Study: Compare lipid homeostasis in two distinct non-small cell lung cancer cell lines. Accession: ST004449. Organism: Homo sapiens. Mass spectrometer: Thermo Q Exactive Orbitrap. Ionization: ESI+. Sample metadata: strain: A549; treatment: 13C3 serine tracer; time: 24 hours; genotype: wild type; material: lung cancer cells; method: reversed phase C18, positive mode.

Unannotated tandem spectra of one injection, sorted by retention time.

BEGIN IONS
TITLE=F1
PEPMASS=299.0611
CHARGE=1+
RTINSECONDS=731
285.0277 999
283.0473 476
299.0610 298
268.9959 184
91.0573 170
227.0404 88
73.0469 79
267.0178 74
101.0415 57
57.0701 57
END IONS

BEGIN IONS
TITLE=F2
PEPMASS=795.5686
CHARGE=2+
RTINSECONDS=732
184.0732 999
185.0770 108
86.0963 102
146.9818 67
END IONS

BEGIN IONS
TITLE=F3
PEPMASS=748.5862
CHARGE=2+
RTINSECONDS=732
184.0732 999
86.0963 72
605.5405 50
END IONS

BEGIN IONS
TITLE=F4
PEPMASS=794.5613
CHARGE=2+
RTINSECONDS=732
184.0732 999
86.0963 87
651.5323 51
END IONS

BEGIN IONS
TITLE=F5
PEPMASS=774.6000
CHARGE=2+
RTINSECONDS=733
184.0731 999
86.0962 81
120.9660 45
END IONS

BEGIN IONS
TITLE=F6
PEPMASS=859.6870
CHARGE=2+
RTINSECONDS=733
74.0963 999
146.9815 44
END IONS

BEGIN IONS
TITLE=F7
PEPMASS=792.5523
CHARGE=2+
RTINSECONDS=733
651.5332 999
184.0731 445
95.0854 313
67.0542 277
81.0698 274
71.0854 256
57.0700 249
91.0539 229
109.1011 187
79.0541 178
END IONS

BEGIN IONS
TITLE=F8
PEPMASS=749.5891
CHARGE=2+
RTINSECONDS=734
184.0731 999
185.0768 149
86.0962 68
120.9660 50
164.0079 40
END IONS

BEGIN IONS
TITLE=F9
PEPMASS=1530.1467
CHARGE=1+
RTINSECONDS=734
184.0731 999
124.9997 53
END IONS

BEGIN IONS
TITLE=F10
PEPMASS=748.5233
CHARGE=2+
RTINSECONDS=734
184.0731 999
86.0963 88
605.5402 57
120.9659 43
END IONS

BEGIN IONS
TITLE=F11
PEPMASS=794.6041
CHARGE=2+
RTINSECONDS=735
184.0731 999
651.5310 131
653.5444 116
81.0697 83
95.0854 78
67.0543 70
57.0700 69
86.0961 63
93.0698 52
91.0540 45
END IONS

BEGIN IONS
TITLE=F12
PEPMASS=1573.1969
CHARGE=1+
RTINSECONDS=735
184.0731 999
185.0766 54
124.9996 49
END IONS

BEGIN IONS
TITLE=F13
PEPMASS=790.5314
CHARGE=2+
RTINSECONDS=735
184.0731 999
649.5149 813
120.9659 783
164.0080 661
185.0768 322
186.0775 266
605.5484 181
627.5333 147
95.0854 135
341.3036 132
END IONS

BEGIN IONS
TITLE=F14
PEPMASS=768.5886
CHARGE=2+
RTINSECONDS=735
341.3039 999
627.5323 744
184.0730 433
95.0853 405
57.0700 387
81.0697 326
71.0855 297
119.0853 238
67.0542 229
85.1010 228
END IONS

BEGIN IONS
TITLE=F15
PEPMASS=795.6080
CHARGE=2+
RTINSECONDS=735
184.0731 999
652.5363 165
654.5512 139
185.0766 128
86.0964 103
81.0698 99
67.0542 88
95.0854 83
146.9818 67
93.0697 57
END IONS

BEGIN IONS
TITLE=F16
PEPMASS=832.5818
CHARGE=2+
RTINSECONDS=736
146.9815 999
649.5152 982
86.0963 494
773.5012 115
627.5301 105
341.3041 88
95.0854 71
489.2345 67
91.0540 51
184.0732 50
END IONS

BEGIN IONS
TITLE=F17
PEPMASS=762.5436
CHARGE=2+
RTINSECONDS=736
184.0732 999
185.0767 231
186.0779 101
86.0963 93
END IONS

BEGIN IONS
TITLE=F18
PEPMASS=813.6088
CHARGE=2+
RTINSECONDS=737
184.0732 999
185.0767 274
186.0778 216
86.0963 93
124.9999 43
END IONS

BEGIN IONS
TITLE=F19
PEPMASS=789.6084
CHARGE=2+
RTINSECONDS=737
184.0732 999
185.0767 272
186.0777 201
86.0962 95
END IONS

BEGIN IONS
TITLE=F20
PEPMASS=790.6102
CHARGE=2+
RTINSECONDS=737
649.5150 999
120.9659 954
164.0080 860
184.0730 322
341.3041 160
627.5368 139
186.0779 113
185.0761 107
81.0697 99
95.0852 94
END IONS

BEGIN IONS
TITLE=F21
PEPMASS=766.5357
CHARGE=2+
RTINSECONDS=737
164.0080 999
120.9659 890
625.5167 490
603.5336 357
95.0853 144
184.0735 102
81.0699 96
121.1008 85
723.4863 82
441.2366 82
END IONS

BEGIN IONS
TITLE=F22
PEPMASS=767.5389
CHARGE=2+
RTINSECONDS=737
120.9659 999
164.0079 928
626.5197 498
604.5398 402
83.0854 136
81.0699 124
95.0854 104
109.1012 98
57.0700 90
69.0699 86
END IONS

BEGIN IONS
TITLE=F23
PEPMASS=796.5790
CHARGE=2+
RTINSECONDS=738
146.9815 999
184.0730 713
86.0962 429
613.5135 429
653.5460 210
591.5345 202
95.0852 193
655.5558 175
81.0697 158
109.1009 158
END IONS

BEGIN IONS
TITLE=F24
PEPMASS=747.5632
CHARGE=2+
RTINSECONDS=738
604.5361 999
95.0853 295
184.0729 253
606.5419 248
81.0698 225
67.0542 178
69.0699 165
109.1010 158
97.1009 149
83.0853 149
END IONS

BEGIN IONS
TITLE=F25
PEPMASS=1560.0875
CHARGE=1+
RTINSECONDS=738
649.5154 999
184.0732 662
747.4935 323
164.0080 240
650.5192 222
120.9659 213
790.5338 208
792.5396 205
627.5330 155
341.3046 117
END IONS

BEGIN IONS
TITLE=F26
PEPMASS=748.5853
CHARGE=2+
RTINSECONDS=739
184.0730 999
86.0962 78
END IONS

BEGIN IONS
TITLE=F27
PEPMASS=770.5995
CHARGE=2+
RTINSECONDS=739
341.3039 999
627.5334 743
184.0730 526
95.0853 504
57.0700 419
119.0853 358
91.0540 323
85.1009 314
71.0854 313
81.0698 301
END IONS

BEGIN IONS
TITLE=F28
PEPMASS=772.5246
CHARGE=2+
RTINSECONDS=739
184.0732 999
629.5406 943
342.3075 494
95.0853 412
81.0697 399
343.3115 378
57.0701 357
341.3044 313
71.0854 311
91.0541 279
END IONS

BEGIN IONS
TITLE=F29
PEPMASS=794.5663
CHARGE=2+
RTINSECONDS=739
184.0730 999
653.5480 176
651.5228 155
81.0697 115
95.0852 111
606.5518 109
86.0963 81
120.9660 78
67.0543 75
166.0147 68
END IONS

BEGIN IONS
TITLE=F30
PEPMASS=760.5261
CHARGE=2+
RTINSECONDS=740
184.0731 999
86.0962 72
END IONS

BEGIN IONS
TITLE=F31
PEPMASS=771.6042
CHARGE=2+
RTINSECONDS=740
628.5364 999
184.0732 868
342.3074 718
341.3043 676
95.0853 507
57.0700 470
71.0854 453
81.0697 411
91.0541 329
67.0542 323
END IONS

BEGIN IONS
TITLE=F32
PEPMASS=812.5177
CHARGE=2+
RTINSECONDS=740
184.0731 999
185.0767 199
86.0963 96
186.0778 68
124.9997 49
END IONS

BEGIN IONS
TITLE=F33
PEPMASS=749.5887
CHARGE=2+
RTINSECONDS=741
184.0731 999
185.0768 137
86.0962 67
END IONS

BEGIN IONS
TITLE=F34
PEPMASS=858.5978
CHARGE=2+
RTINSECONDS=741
146.9815 999
675.5297 704
86.0962 413
799.5103 104
653.5458 73
81.0699 55
121.1013 54
67.0542 53
95.0854 51
864.0674 50
END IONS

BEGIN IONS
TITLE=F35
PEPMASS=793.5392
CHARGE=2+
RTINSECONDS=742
605.5490 999
120.9658 853
166.0148 811
650.5175 776
95.0853 476
184.0735 415
71.0854 330
81.0698 328
57.0699 302
69.0697 237
END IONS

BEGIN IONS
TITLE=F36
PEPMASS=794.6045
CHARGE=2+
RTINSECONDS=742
184.0731 999
653.5498 136
86.0963 103
95.0854 102
367.3201 93
81.0698 88
67.0542 69
69.0699 59
606.5513 58
97.1010 57
END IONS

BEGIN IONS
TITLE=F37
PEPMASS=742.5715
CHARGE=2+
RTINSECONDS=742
146.9816 999
71.0855 593
57.0701 584
86.0963 574
683.4940 508
85.1011 424
537.5240 378
57.0336 294
184.0730 201
559.5013 115
END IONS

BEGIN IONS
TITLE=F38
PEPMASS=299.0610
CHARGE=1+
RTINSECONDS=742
285.0274 999
283.0478 559
299.0611 310
91.0573 146
268.9962 140
227.0403 104
73.0466 104
272.7011 77
223.2404 75
220.0748 71
END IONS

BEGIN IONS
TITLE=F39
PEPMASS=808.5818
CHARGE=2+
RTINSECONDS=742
146.9815 999
625.5153 478
86.0963 315
603.5339 115
184.0730 88
749.5099 80
95.0853 75
81.0697 67
67.0542 57
109.1011 43
END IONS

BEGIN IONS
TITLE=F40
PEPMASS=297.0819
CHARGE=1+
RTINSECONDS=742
283.0300 999
281.0504 553
266.9986 183
91.0573 175
225.0427 174
73.0467 139
265.0191 96
END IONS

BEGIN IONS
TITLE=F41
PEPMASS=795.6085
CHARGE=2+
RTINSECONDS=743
184.0731 999
654.5510 246
95.0854 131
185.0766 131
81.0696 114
67.0543 98
86.0963 83
367.3202 80
83.0854 79
69.0697 77
END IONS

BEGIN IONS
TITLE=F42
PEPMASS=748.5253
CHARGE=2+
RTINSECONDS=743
184.0731 999
120.9658 189
164.0080 184
705.4828 88
607.5009 83
86.0962 66
95.0854 63
465.2358 55
81.0696 48
264.2679 45
END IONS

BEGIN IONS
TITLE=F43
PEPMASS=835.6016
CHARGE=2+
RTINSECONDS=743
184.0731 999
146.9815 893
652.5335 408
86.0962 376
185.0762 97
95.0854 89
630.5514 88
81.0698 69
776.5128 54
91.9908 53
END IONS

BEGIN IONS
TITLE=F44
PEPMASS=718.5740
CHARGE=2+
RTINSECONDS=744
184.0732 999
86.0963 77
END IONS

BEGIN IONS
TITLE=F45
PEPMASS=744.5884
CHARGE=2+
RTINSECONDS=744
184.0732 999
603.5334 374
95.0854 108
81.0697 94
86.0963 82
67.0542 72
109.1009 66
69.0699 62
57.0700 61
97.1012 59
END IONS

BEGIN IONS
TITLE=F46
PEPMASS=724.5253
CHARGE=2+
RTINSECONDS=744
120.9660 999
164.0081 906
681.4816 432
279.2677 342
81.0698 331
95.0854 298
184.0734 223
441.2353 218
561.5209 208
69.0698 200
END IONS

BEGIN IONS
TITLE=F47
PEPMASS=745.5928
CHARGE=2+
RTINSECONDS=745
184.0731 999
604.5358 166
185.0766 130
86.0964 100
81.0698 50
95.0854 48
END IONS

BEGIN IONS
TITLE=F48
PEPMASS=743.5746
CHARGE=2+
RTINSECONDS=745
146.9814 999
71.0854 740
684.4999 733
57.0700 588
86.0963 529
538.5248 529
85.1010 433
57.0336 331
560.5062 140
147.9854 138
END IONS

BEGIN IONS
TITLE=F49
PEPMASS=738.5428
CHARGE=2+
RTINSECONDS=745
236.1488 999
500.3936 618
474.3784 381
482.3835 236
361.2726 190
144.1016 175
456.3681 161
95.0853 136
378.2749 133
93.0697 122
END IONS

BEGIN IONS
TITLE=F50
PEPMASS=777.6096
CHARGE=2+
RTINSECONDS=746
184.0730 999
185.0765 295
186.0776 198
388.2923 122
67.0542 105
86.0961 102
387.2878 92
81.0698 72
79.0540 70
91.0539 65
END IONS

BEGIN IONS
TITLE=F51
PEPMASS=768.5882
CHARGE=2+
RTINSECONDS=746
184.0732 999
341.3041 699
627.5328 644
57.0700 289
95.0854 289
71.0854 206
81.0697 187
119.0854 181
91.0541 160
109.1010 157
END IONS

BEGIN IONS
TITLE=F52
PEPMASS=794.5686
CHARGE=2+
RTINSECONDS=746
184.0731 999
653.5471 492
367.3200 235
95.0852 234
81.0698 198
67.0542 152
83.0854 142
71.0856 129
109.1011 127
57.0700 126
END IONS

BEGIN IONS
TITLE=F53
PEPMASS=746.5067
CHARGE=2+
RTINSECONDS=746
184.0731 999
185.0766 127
86.0962 95
167.9793 92
746.5038 87
186.0775 41
603.5350 40
END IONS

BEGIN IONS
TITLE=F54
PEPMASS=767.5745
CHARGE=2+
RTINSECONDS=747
146.9816 999
86.0963 380
708.5002 341
95.0854 169
279.2674 162
120.9658 143
81.0699 131
164.0082 130
67.0542 113
83.0853 102
END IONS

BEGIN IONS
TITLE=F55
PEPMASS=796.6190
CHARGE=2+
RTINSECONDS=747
146.9816 999
184.0731 794
613.5153 376
86.0962 352
591.5337 183
95.0853 125
737.5063 105
83.0854 88
653.5464 68
57.0700 67
END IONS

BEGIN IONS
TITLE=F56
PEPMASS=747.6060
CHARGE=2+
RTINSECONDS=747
184.0732 999
185.0769 168
167.9794 84
86.0963 75
186.0775 47
END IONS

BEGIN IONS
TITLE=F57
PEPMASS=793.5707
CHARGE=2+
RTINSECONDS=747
605.5491 999
95.0854 323
109.1011 238
57.0701 234
71.0854 233
81.0698 231
164.0078 228
120.9661 228
83.0854 181
85.1012 179
END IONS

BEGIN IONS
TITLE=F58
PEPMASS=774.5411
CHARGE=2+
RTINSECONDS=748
184.0731 999
86.0963 74
END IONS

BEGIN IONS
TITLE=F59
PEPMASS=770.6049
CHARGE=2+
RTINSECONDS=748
184.0731 999
629.5489 497
95.0854 241
81.0698 217
67.0543 145
83.0854 134
109.1011 133
341.3048 128
69.0697 117
57.0700 111
END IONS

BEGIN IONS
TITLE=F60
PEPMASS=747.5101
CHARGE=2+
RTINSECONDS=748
184.0731 999
185.0767 146
86.0962 80
747.5059 43
END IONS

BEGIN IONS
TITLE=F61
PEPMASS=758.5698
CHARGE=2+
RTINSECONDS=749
184.0731 999
617.5490 490
95.0854 132
81.0697 124
97.1011 113
69.0698 101
86.0963 91
109.1011 91
83.0853 89
121.1010 72
END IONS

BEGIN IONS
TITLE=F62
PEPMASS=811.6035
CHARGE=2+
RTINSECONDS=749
184.0732 999
185.0767 109
86.0963 97
END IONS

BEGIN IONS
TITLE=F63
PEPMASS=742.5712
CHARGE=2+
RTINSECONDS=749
146.9813 999
683.4958 762
57.0700 754
86.0962 689
71.0854 687
537.5236 550
85.1011 546
184.0733 286
57.0336 217
559.5043 198
END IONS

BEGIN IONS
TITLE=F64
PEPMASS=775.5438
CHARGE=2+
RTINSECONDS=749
184.0730 999
185.0767 120
86.0962 74
END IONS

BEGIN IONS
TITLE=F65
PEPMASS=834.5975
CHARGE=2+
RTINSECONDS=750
146.9815 999
651.5301 495
86.0963 366
184.0730 305
629.5488 195
775.5151 84
81.0699 74
67.0542 70
95.0855 60
83.0854 47
END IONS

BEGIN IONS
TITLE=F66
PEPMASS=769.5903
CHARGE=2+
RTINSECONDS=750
146.9815 999
86.0963 605
57.0701 549
710.5167 508
184.0731 422
564.5419 394
69.0699 372
71.0855 368
83.0853 341
85.1011 275
END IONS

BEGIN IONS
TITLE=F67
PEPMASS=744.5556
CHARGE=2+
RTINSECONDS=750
184.0731 999
86.0963 75
END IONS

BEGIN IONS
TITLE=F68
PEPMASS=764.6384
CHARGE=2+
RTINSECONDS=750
500.3934 999
236.1488 990
764.6377 613
482.3824 383
184.0731 332
144.1018 155
185.0767 107
387.2893 96
58.0653 82
67.0541 73
END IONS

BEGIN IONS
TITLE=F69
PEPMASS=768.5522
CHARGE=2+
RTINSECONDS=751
146.9816 999
86.0963 660
709.5135 608
57.0700 442
563.5388 436
71.0855 393
83.0854 293
97.1010 292
85.1011 284
69.0698 274
END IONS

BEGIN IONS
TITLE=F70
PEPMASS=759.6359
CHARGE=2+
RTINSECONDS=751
184.0732 999
618.5518 110
86.0963 78
END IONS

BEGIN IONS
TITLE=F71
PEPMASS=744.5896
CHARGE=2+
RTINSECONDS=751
184.0732 999
86.0963 74
END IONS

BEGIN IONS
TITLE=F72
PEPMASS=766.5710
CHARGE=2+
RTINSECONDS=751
146.9814 999
86.0963 380
707.4971 295
279.2678 229
95.0855 149
236.1484 136
81.0696 126
67.0541 124
69.0698 124
69.0334 121
END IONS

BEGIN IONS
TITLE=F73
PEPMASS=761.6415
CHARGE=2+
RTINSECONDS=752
184.0731 999
185.0766 109
86.0963 78
END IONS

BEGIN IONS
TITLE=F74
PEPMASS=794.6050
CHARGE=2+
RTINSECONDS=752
184.0732 999
104.1068 145
606.5508 117
120.9660 105
653.5474 96
95.0854 88
166.0150 75
81.0697 71
86.0962 67
57.0701 57
END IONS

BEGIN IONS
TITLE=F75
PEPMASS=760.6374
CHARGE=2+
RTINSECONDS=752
184.0731 999
86.0962 80
END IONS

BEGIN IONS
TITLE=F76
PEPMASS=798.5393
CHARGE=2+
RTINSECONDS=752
184.0730 999
120.9659 946
164.0081 677
657.5196 591
755.4974 400
487.2226 247
307.2987 229
67.0543 205
81.0698 203
86.0963 168
END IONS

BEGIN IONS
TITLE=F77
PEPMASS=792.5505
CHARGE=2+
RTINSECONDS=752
120.9659 999
164.0080 864
651.5295 658
629.5489 289
146.9813 276
184.0726 223
81.0697 184
71.0856 178
95.0854 177
86.0963 174
END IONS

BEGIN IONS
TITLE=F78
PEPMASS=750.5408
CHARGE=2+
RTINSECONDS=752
164.0081 999
120.9659 986
184.0729 880
707.4962 413
95.0853 356
81.0698 305
185.0766 287
186.0775 262
69.0699 244
609.5228 237
END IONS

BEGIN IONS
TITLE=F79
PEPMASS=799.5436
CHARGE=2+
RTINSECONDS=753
120.9659 999
164.0079 721
658.5211 515
184.0731 450
756.5008 429
95.0853 185
145.9974 182
81.0699 175
487.2226 170
488.2236 159
END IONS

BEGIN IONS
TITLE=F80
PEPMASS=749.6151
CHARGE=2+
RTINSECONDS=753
184.0732 999
185.0769 283
186.0777 208
86.0963 104
124.9993 45
END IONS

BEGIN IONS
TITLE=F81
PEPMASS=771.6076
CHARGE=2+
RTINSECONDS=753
184.0732 999
630.5522 442
185.0764 144
95.0854 129
57.0700 126
86.0962 98
81.0698 95
71.0855 93
93.0698 92
67.0542 90
END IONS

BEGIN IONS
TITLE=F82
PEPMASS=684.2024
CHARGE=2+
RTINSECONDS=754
359.0277 999
91.0572 550
239.0948 354
355.0693 301
73.0468 297
225.0424 293
167.0553 275
299.0616 230
285.0088 214
429.0880 177
END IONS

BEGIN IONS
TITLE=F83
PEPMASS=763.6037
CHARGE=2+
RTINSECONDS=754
184.0731 999
185.0765 150
86.0963 65
END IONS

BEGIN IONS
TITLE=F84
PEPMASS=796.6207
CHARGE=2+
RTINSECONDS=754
184.0731 999
146.9815 135
86.0963 126
653.5478 71
613.5152 58
81.0697 53
167.9797 47
95.0853 47
57.0700 42
71.0854 41
END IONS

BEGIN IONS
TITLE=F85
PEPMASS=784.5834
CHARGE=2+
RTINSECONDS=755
146.9816 999
184.0733 381
86.0963 342
601.5117 291
579.5341 208
725.5035 116
57.0701 104
71.0855 97
95.0854 71
85.1011 65
END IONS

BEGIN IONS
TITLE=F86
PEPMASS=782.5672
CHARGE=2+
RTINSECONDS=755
146.9815 999
184.0731 718
86.0963 457
599.4962 225
95.0853 146
577.5151 142
641.5415 139
71.0854 125
81.0697 124
57.0702 119
END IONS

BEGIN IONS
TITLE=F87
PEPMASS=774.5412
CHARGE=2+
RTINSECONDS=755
184.0732 999
120.9659 155
164.0082 121
86.0963 75
633.5206 57
731.4959 48
END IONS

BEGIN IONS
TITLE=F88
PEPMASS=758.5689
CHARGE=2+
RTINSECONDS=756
617.5492 999
184.0732 821
95.0854 263
83.0854 213
97.1010 198
81.0698 186
69.0698 185
67.0542 159
109.1010 158
121.1010 105
END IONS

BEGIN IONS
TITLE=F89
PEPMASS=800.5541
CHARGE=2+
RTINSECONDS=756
184.0731 999
86.0963 88
END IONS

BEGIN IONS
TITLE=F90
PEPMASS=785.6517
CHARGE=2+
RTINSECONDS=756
184.0731 999
146.9815 329
86.0962 169
602.5175 113
580.5363 54
END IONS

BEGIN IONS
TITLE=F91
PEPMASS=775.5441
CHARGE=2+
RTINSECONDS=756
184.0730 999
120.9659 428
164.0079 325
634.5229 179
732.4987 162
185.0767 156
95.0854 81
81.0698 76
86.0963 73
145.9974 63
END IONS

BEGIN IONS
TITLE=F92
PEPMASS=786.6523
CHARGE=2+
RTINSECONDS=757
184.0732 999
86.0963 104
146.9815 68
185.0769 49
END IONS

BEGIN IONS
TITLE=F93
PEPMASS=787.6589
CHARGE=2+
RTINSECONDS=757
184.0732 999
185.0768 109
86.0963 93
END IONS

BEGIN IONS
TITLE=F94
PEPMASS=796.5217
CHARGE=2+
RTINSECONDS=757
184.0732 999
167.9795 150
796.5189 147
653.5474 97
86.0963 97
655.5632 70
124.9374 69
95.0853 62
146.9815 54
81.0698 50
END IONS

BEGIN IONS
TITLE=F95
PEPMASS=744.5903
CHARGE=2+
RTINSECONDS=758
184.0732 999
86.0962 82
603.5349 51
END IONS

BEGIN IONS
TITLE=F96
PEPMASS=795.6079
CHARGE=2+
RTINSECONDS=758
184.0732 999
654.5522 142
86.0964 114
185.0768 113
57.0701 57
71.0855 56
95.0856 53
END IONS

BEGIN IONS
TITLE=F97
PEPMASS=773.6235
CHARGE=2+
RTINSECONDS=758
184.0732 999
185.0768 139
86.0963 82
124.9997 40
END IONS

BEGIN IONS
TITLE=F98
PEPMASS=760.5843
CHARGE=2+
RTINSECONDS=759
184.0731 999
86.0963 80
END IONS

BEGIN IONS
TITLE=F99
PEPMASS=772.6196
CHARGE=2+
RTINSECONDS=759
184.0732 999
86.0962 72
END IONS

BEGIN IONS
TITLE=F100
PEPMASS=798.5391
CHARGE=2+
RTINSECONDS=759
184.0732 999
120.9660 708
798.5297 433
164.0080 428
657.5156 361
755.4968 304
167.9794 243
185.0773 208
487.2177 208
67.0542 155
END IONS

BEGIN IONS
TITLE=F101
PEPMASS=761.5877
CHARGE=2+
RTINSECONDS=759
184.0731 999
185.0767 128
86.0962 74
END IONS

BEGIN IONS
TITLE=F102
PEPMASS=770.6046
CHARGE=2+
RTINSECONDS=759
184.0731 999
629.5486 102
86.0962 95
341.3043 78
81.0698 44
124.9999 43
95.0854 41
57.0701 40
END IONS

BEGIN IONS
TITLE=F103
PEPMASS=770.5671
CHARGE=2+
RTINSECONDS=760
184.0731 999
629.5482 120
86.0963 93
341.3046 79
95.0854 48
71.0853 44
81.0699 44
57.0700 43
END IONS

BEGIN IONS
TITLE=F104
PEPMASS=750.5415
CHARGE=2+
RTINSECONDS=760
120.9658 999
164.0078 892
707.4985 366
95.0854 340
81.0697 223
609.5181 213
67.0541 207
69.0334 163
121.1008 161
587.5353 154
END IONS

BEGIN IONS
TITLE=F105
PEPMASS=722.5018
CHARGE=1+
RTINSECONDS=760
60.0557 999
59.0605 92
579.5354 78
END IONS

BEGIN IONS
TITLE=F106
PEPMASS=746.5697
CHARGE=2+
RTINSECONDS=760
184.0732 999
605.5491 135
86.0964 70
END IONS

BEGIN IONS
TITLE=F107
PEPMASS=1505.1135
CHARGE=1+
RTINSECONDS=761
361.2727 999
392.2907 532
362.2748 271
294.3154 249
119.0858 194
203.1785 192
393.2952 187
105.0697 148
121.1008 138
307.2990 131
END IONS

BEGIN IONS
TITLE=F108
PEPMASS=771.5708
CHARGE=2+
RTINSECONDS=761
184.0732 999
630.5513 176
341.3047 147
185.0768 131
342.3078 105
86.0962 90
95.0854 88
57.0700 81
71.0855 71
93.0697 70
END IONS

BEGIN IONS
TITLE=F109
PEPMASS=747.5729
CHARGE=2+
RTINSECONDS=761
184.0732 999
606.5532 367
185.0771 138
95.0855 107
57.0701 94
86.0963 80
71.0856 77
81.0696 68
83.0855 68
69.0698 64
END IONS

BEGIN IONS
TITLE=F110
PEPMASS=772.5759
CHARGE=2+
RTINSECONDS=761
184.0732 999
86.0963 74
END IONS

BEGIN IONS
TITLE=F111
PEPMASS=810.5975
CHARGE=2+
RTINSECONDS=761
146.9816 999
184.0732 522
627.5299 360
86.0963 331
605.5490 175
751.5245 89
95.0853 77
83.0854 60
81.0699 60
57.0700 55
END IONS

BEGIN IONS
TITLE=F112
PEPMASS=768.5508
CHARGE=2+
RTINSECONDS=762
164.0080 999
120.9659 876
627.5308 512
605.5502 383
57.0700 194
146.9815 181
95.0854 155
71.0854 154
86.0963 142
725.5082 110
END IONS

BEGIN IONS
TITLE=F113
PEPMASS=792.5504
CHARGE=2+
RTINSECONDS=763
651.5309 999
120.9660 762
164.0080 724
184.0731 689
341.3036 239
146.9815 196
792.5396 182
86.0962 157
629.5519 155
185.0761 152
END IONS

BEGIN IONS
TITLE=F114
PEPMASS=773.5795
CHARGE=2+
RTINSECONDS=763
184.0732 999
185.0770 124
630.5515 79
86.0963 74
342.3081 62
341.3051 55
END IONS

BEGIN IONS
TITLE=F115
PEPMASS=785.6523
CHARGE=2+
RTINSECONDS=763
184.0732 999
86.0963 99
146.9816 67
END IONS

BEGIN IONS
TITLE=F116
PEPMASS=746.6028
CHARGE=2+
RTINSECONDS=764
605.5492 999
184.0732 261
95.0854 242
57.0700 187
81.0698 171
71.0855 161
97.1010 157
69.0698 137
109.1010 135
83.0854 132
END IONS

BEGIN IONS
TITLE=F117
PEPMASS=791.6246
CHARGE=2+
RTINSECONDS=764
184.0732 999
185.0767 283
186.0777 188
86.0963 95
END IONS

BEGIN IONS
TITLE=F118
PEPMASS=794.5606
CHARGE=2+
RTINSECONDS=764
184.0732 999
86.0964 137
120.9659 82
651.5306 82
146.9817 80
166.0146 74
606.5543 52
69.0700 49
83.0853 47
97.1009 47
END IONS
